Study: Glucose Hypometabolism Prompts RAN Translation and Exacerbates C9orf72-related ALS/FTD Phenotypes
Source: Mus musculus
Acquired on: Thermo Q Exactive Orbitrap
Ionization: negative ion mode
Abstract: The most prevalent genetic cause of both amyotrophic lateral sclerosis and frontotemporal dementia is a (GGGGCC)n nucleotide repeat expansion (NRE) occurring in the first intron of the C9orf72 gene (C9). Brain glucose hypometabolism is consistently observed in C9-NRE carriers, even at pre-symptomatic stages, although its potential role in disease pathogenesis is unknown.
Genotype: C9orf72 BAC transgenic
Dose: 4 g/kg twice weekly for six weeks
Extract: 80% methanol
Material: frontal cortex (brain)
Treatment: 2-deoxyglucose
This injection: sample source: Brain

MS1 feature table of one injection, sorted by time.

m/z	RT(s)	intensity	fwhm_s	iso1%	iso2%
467.086	419	4.1e4	18	-	-
920.315	419	3.3e4	7	-	-
652.233	419	3.1e4	6	-	-
121.041	419	2.6e4	8	-	-
559.141	419	2.5e4	16	-	-
478.161	420	4.7e4	22	-	-
173.093	420	4.0e4	16	-	-
231.135	420	3.9e4	10	-	-
151.007	420	3.6e4	18	-	-
391.021	420	3.1e4	96	-	-
426.066	420	2.9e4	23	-	-
598.151	420	2.7e4	7	-	-
115.999	420	2.7e4	8	-	-
825.217	421	2.1e5	14	41	-
180.034	421	1.1e5	13	-	-
847.199	421	1.1e5	18	-	-
633.122	421	9.5e4	17	-	-
125.900	421	7.5e4	6	-	-
571.131	421	6.8e4	13	-	-
573.110	421	5.2e4	17	-	-
229.145	421	3.6e4	12	-	-
170.082	421	3.5e4	67	-	-
281.114	421	2.6e4	8	-	-
379.057	422	1.5e5	12	-	-
558.140	422	1.2e5	17	-	-
543.140	422	7.1e4	16	-	-
185.012	422	5.3e4	13	-	-
841.185	422	4.8e4	13	46	-
218.092	422	4.3e4	10	-	-
459.101	422	4.1e4	17	-	-
203.056	422	3.8e4	26	-	-
425.063	424	1.5e5	23	-	-
173.045	424	1.4e5	14	-	-
215.994	424	6.6e4	8	-	-
192.023	424	6.4e4	32	-	-
306.051	424	4.4e4	12	-	-
284.992	424	4.3e4	17	-	-
171.077	424	3.9e4	93	-	-
291.027	424	3.1e4	131	-	-
219.175	425	1.0e5	5	-	-
330.085	425	9.6e4	10	-	-
820.446	425	7.2e4	16	74	-
321.081	425	6.8e4	10	-	-
267.050	425	6.1e4	13	-	-
146.082	425	5.8e4	13	-	-
289.056	425	5.8e4	7	-	-
445.200	425	5.2e4	7	-	-
699.158	425	2.9e4	12	-	-
254.080	426	2.5e5	12	-	-
322.077	426	2.2e5	11	13	-
133.050	426	1.4e5	12	-	-
181.051	426	1.1e5	13	-	-
256.077	426	1.1e5	10	-	-
267.192	426	9.6e4	7	-	-
494.170	426	7.8e4	10	-	-
754.264	426	6.1e4	10	-	-
112.972	426	4.8e4	12	-	-
137.061	426	4.0e4	10	-	-
219.101	426	3.7e4	11	-	-
244.100	426	3.7e4	10	-	-
293.070	426	3.2e4	16	-	-
227.093	426	2.8e4	24	-	-
177.092	426	2.8e4	48	-	-
318.029	426	2.7e4	8	-	-
199.072	426	2.6e4	43	-	-
409.146	427	1.9e5	11	13	-
365.050	427	7.2e4	23	-	-
303.003	428	1.3e5	15	-	-
350.080	428	7.5e4	22	-	-
848.202	428	5.5e4	14	-	-
400.054	428	4.3e4	12	-	-
160.007	428	4.2e4	12	-	-
508.166	428	4.1e4	7	-	-
161.009	430	7.6e4	11	-	-
639.141	430	6.0e4	12	-	-
399.138	430	5.5e4	11	-	-
224.057	430	3.4e4	10	-	-
579.118	430	2.6e4	22	-	-
209.030	430	2.6e4	19	-	-
253.031	431	1.9e5	14	-	-
441.090	431	7.4e4	21	-	-
130.092	431	4.3e4	10	-	-
130.082	431	4.0e4	10	-	-
507.066	431	3.7e4	16	-	-
212.090	431	2.7e4	9	-	-
71.025	431	2.7e4	5	-	-
191.079	432	3.1e5	12	5	-
189.004	432	2.6e5	10	-	-
131.057	432	8.2e4	11	-	-
262.093	432	5.8e4	12	-	-
130.082	432	4.0e4	9	-	-
715.125	432	3.5e4	22	-	-
222.992	432	3.0e4	10	-	-
170.833	432	2.5e4	10	-	-
85.029	433	2.2e5	58	-	-
110.958	433	1.1e5	10	-	-
431.079	433	1.0e5	12	-	-
381.031	433	6.5e4	10	-	-
188.056	433	6.0e4	14	-	-
203.104	433	4.5e4	15	-	-
209.989	433	4.3e4	11	-	-
174.041	433	3.7e4	17	-	-
175.025	433	3.6e4	12	-	-
100.012	433	3.4e4	26	-	-
302.985	433	2.6e4	5	-	-
347.026	435	2.6e5	10	14	-
365.036	435	1.7e5	10	17	-
383.047	435	1.3e5	11	-	-
364.052	435	1.3e5	11	-	-
352.089	435	6.1e4	8	-	-
321.046	435	4.0e4	7	-	-
148.033	435	3.0e4	52	-	-
145.014	436	1.3e5	21	-	-
351.035	436	1.0e5	10	-	-
382.063	436	4.3e4	11	-	-
302.065	436	4.3e4	11	-	-
353.032	436	3.8e4	10	-	-
118.015	436	3.2e4	20	-	-
147.066	437	1.6e5	10	-	-
250.057	437	6.1e4	21	-	-
83.014	437	5.7e4	26	-	-
191.039	437	4.8e4	19	-	-
119.039	437	4.6e4	48	-	-
138.056	437	3.6e4	23	-	-
235.034	437	3.5e4	30	-	-
728.152	437	2.6e4	9	-	-
149.045	438	1.6e5	19	-	-
209.067	438	8.6e4	20	-	-
251.041	438	4.4e4	21	-	-
242.065	438	2.7e4	8	-	-
181.072	440	8.1e4	11	-	-
128.038	440	3.1e4	21	-	-
255.012	440	3.1e4	14	-	-
141.022	440	3.0e4	32	-	-
121.051	441	3.7e4	13	-	-
373.017	441	2.9e4	8	-	-
196.061	441	2.6e4	33	-	-
169.062	442	4.2e4	38	-	-
215.082	442	2.7e4	13	-	-
160.040	444	3.3e4	20	-	-
148.007	444	3.2e4	13	-	-
219.007	444	2.5e4	54	-	-
114.936	445	2.2e5	30	-	-
246.960	445	2.6e4	19	-	-
125.900	446	1.2e5	25	-	-
283.981	446	5.4e4	30	-	-
294.989	446	2.6e4	19	-	-
227.129	447	6.4e4	13	-	-
119.030	447	3.6e4	34	-	-
119.069	447	2.5e4	35	-	-
166.018	449	1.8e5	14	-	-
144.954	449	1.1e5	15	-	-
292.992	449	9.2e4	23	-	-
146.952	449	4.0e4	11	-	-
272.966	450	3.1e5	11	9	43
168.913	450	8.8e4	13	-	-
378.904	450	6.8e4	11	29	-
277.065	450	3.8e4	16	-	-
213.026	450	3.1e4	47	-	-
109.029	450	3.1e4	47	-	-
92.975	450	3.0e4	47	-	-
294.042	450	2.8e4	19	-	-
292.818	450	2.7e4	8	-	-
368.980	451	1.9e5	10	-	-
366.983	451	1.7e5	10	-	-
166.915	451	1.4e5	10	-	-
204.871	451	1.2e5	16	-	-
82.952	451	9.9e4	22	-	-
206.868	451	9.0e4	15	-	-
82.957	451	8.7e4	14	-	-
290.821	451	7.8e4	9	-	-
226.966	451	7.5e4	11	-	-
288.824	451	7.0e4	9	-	-
240.943	451	6.1e4	15	-	-
370.977	451	5.7e4	10	-	-
82.935	451	5.5e4	8	-	-
294.841	451	4.4e4	10	-	-
334.948	451	3.8e4	15	-	-
296.838	451	3.5e4	9	-	-
264.884	451	3.1e4	8	-	-
292.008	451	2.8e4	27	-	-
306.041	452	9.5e4	20	-	-
224.969	452	8.0e4	11	-	-
166.954	452	4.3e4	23	-	-
580.348	452	2.9e4	18	64	-
274.864	452	2.7e4	8	-	-
402.781	452	2.5e4	5	-	-
122.025	454	2.4e5	43	-	-
164.957	454	1.5e5	23	-	-
302.099	454	9.6e4	13	-	-
190.902	454	8.4e4	13	-	-
82.958	454	3.9e4	14	-	-
380.901	454	2.9e4	11	-	-
86.955	454	2.7e4	22	-	-
285.085	454	2.6e4	18	-	-
304.044	455	3.0e5	22	-	-
165.077	455	1.9e5	14	-	-
82.934	455	6.0e4	18	-	-
206.049	455	4.0e4	9	-	-
322.947	455	3.9e4	19	-	-
